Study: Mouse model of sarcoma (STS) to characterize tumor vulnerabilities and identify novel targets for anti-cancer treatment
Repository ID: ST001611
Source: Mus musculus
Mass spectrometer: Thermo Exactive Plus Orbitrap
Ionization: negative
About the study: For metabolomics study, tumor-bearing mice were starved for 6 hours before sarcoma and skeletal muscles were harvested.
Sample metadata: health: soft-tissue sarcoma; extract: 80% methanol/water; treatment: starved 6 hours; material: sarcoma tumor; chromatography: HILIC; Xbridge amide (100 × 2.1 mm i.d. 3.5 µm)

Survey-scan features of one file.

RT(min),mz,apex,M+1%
9.00,989.800,4.7e4,-
9.00,464.937,4.5e4,-
9.00,950.743,2.8e4,-
9.00,109.197,2.6e4,-
9.02,834.779,2.6e5,75
9.02,932.757,1.9e5,76
9.02,833.780,1.8e5,-
9.02,157.013,1.7e5,-
9.02,912.790,1.6e5,54
9.02,931.758,1.5e5,-
9.02,156.970,1.5e5,-
9.02,510.934,1.3e5,-
9.02,828.819,1.2e5,-
9.02,786.292,1.2e5,65
9.02,714.798,1.2e5,-
9.02,258.964,1.1e5,-
9.02,820.767,9.3e4,-
9.02,666.807,9.3e4,58
9.02,932.260,8.4e4,-
9.02,804.818,8.1e4,-
9.02,732.840,8.1e4,-
9.02,855.249,8.1e4,-
9.02,112.732,8.0e4,-
9.02,828.858,7.7e4,-
9.02,682.846,7.5e4,-
9.02,724.787,7.4e4,-
9.02,638.824,6.7e4,-
9.02,702.846,6.4e4,-
9.02,902.796,5.7e4,-
9.02,366.961,5.7e4,-
9.02,716.299,4.8e4,132
9.02,662.829,4.7e4,-
9.02,813.813,4.5e4,-
9.02,113.000,1.7e4,-
9.04,885.773,2.7e5,-
9.04,983.749,2.5e5,-
9.04,157.003,1.6e5,-
9.04,160.993,1.1e5,-
9.04,632.903,9.9e4,-
9.04,844.758,9.0e4,-
